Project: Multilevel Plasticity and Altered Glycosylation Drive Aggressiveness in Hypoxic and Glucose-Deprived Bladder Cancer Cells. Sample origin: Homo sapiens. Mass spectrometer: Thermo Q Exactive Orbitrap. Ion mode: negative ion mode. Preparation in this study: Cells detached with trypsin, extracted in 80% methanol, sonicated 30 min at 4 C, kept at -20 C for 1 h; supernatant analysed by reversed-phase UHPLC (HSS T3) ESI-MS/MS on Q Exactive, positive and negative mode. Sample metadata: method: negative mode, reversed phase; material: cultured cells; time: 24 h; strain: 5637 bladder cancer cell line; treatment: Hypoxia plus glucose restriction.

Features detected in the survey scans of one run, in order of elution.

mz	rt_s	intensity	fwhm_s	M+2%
175.8493	67	1.3e5	14	-
279.7675	67	8.7e4	13	-
269.8460	67	8.3e4	22	-
183.8354	67	7.5e4	14	-
208.9412	67	7.1e4	10	-
238.8719	67	6.8e4	8	-
124.8904	69	5.0e5	51	-
267.8489	69	4.3e5	33	-
169.9071	69	3.7e5	14	-
191.8675	69	3.6e5	13	-
314.7367	69	3.2e5	13	-
312.7397	69	2.5e5	16	-
145.8802	69	2.4e5	17	-
174.8648	69	2.0e5	51	-
306.7735	69	1.7e5	27	-
309.8804	69	1.6e5	10	-
231.8547	69	1.4e5	14	-
171.9041	69	1.2e5	16	-
365.8160	69	1.1e5	9	-
142.8753	69	1.1e5	39	-
247.8486	69	1.0e5	12	-
247.8588	69	9.2e4	10	-
281.8466	69	9.2e4	10	-
248.9006	69	8.6e4	39	-
164.9342	69	8.3e4	55	-
299.8513	69	7.9e4	9	-
183.8867	69	7.9e4	10	-
211.8311	70	4.5e5	16	-
231.8637	70	4.4e5	14	-
213.8971	70	3.1e5	14	-
206.8396	70	2.5e5	17	-
213.8733	70	2.3e5	13	-
316.7334	70	1.7e5	9	-
233.8606	70	1.5e5	13	-
184.9342	70	1.5e5	85	-
120.8980	70	1.2e5	31	-
247.9242	70	1.2e5	49	-
188.8735	70	7.4e4	9	-
326.9046	70	7.2e4	54	-
261.8934	70	7.2e4	8	-
221.9473	70	7.0e4	10	-
349.8432	70	7.0e4	8	-
297.8282	71	5.4e5	13	-
275.8806	71	2.7e5	56	-
163.9409	71	2.5e5	54	-
153.9119	71	1.9e5	26	-
289.7965	71	1.8e5	12	-
212.9387	71	1.7e5	35	-
129.8665	71	1.7e5	14	-
299.8252	71	1.7e5	51	-
277.8777	71	1.2e5	46	-
123.8771	71	1.1e5	17	-
314.8307	71	1.0e5	9	-
296.8312	71	9.1e4	50	-
316.8249	71	9.1e4	13	-
322.7682	71	9.0e4	8	-
185.8921	71	7.2e4	10	-
313.8133	71	7.0e4	6	-
247.8855	71	7.0e4	34	-
271.8270	71	6.9e4	9	-
331.7895	71	6.6e4	8	-
305.7761	71	5.8e4	8	-
179.9025	72	3.1e5	60	-
287.7994	72	2.8e5	13	-
185.8782	72	2.2e5	16	-
241.8835	72	2.1e5	12	-
264.8825	72	1.7e5	14	-
268.8254	72	1.3e5	30	-
159.8545	72	1.2e5	14	-
198.9364	72	1.1e5	79	-
155.8673	72	1.1e5	22	-
318.7994	72	9.6e4	46	-
283.8526	72	9.4e4	6	-
341.8180	72	8.9e4	8	-
209.9354	72	8.8e4	49	-
152.8944	72	8.8e4	52	-
135.9013	72	7.7e4	18	-
195.8976	72	7.7e4	13	-
307.8912	72	7.0e4	31	-
201.8794	72	7.0e4	10	-
242.9174	72	6.2e4	8	-
226.9278	74	3.7e5	58	-
219.8628	74	3.5e5	13	-
205.9359	74	3.3e5	58	-
161.9253	74	2.9e5	93	-
281.8556	74	2.8e5	13	-
231.8716	74	2.7e5	48	-
278.8542	74	2.6e5	74	-
208.9171	74	2.2e5	59	-
226.8242	74	2.1e5	12	-
227.8949	74	2.1e5	29	-
135.9458	74	1.4e5	85	-
75.0076	74	1.2e5	47	-
257.8825	74	1.2e5	37	-
168.8753	74	1.2e5	91	-
248.9099	74	1.2e5	42	-
359.8722	74	1.1e5	49	-
181.8999	74	1.0e5	55	-
291.8756	74	1.0e5	17	-
239.9162	74	9.9e4	9	-
195.8881	74	9.7e4	54	-
285.8778	74	9.6e4	18	-
262.9220	74	8.9e4	41	-
290.8040	74	8.0e4	14	-
295.8328	74	7.4e4	5	-
315.8052	74	6.7e4	8	-
131.0707	75	5.6e4	7	-
223.9183	78	5.7e5	4	-
328.0597	78	5.7e5	4	-
359.9975	78	5.3e5	4	-
146.9825	78	5.2e5	4	-
90.0267	78	5.0e5	5	-
208.9537	78	4.6e5	4	-
148.0432	78	4.3e5	4	-
204.9936	78	3.5e5	4	-
144.9588	78	3.3e5	4	-
234.9564	78	3.2e5	4	-
302.0528	78	3.0e5	5	-
205.9520	78	2.9e5	4	-
254.9767	78	2.6e5	4	-
149.0030	78	2.4e5	4	-
283.9302	78	2.3e5	4	-
226.9814	78	2.0e5	5	-
203.0049	78	1.9e5	4	-
129.0186	78	1.8e5	5	-
318.9081	78	1.7e5	5	-
225.9157	78	1.6e5	7	-
233.9582	78	1.6e5	4	-
235.9729	78	1.4e5	5	-
134.0465	78	1.2e5	20	-
116.0709	78	8.2e4	6	-
122.0240	78	5.7e4	13	-
160.8487	79	8.2e4	5	-
137.9094	80	9.8e4	55	-
178.9857	80	9.5e4	12	-
115.0028	82	5.6e5	7	-
204.8638	82	2.5e5	28	-
163.8724	82	6.0e4	14	-
234.8562	83	2.0e5	38	-
242.8880	84	8.1e4	35	-
232.8591	85	3.1e5	30	-
214.8924	85	3.0e5	51	-
325.8635	85	8.5e4	47	-
260.0461	87	4.3e5	8	-
265.9897	87	2.9e5	12	-
198.0747	87	2.2e5	12	-
275.0109	87	1.9e5	8	-
250.0171	87	1.2e5	9	-
275.0218	87	1.2e5	7	-
293.0089	87	1.1e5	9	-
244.0683	87	1.1e5	9	-
267.9868	87	9.7e4	8	-
218.0616	87	9.7e4	8	-
255.9608	87	8.8e4	9	-
344.0061	87	8.0e4	9	-
282.0854	88	3.0e5	5	-
216.9445	88	1.5e5	7	-
200.9718	88	1.1e5	5	-
124.8849	88	8.7e4	60	-
185.8924	88	6.5e4	36	-
231.8830	88	6.3e4	11	-
226.9185	89	2.6e5	140	-
101.9240	89	7.8e4	38	-
99.0078	89	7.2e4	41	-
290.8044	89	7.0e4	36	-
177.9407	89	6.1e4	29	-
294.8805	89	5.9e4	11	-
375.8449	91	1.3e5	49	-
252.9172	91	8.6e4	30	-
316.8152	91	7.5e4	36	-
161.0451	92	2.2e5	12	-
145.9302	92	9.2e4	51	-
283.8523	92	6.6e4	21	-
317.8025	92	6.5e4	14	-
313.8133	92	6.1e4	21	-
219.1759	92	5.7e4	17	-
179.0560	92	5.7e4	11	-
362.8758	92	5.6e4	11	-
196.8849	93	5.0e5	211	-
305.8617	93	1.6e5	67	-
316.8252	93	8.0e4	37	-
427.7863	93	6.9e4	18	-
313.8227	93	5.5e4	20	-
267.9113	95	3.1e5	51	-
211.9083	95	1.9e5	80	-
295.9062	95	1.6e5	54	-
134.9138	95	8.0e4	54	-
315.8053	95	7.1e4	36	-
246.8648	95	6.4e4	11	-
100.9525	95	6.0e4	13	-
370.8386	95	5.7e4	8	-
352.8524	96	1.3e5	266	-
226.9657	96	9.5e4	51	-
330.8085	96	6.4e4	11	-
405.8653	96	6.3e4	17	-
224.9214	97	4.1e5	78	-
87.9243	97	2.1e5	284	-
256.8940	97	1.4e5	65	-
174.8288	97	1.0e5	130	-
456.7893	97	9.7e4	37	-
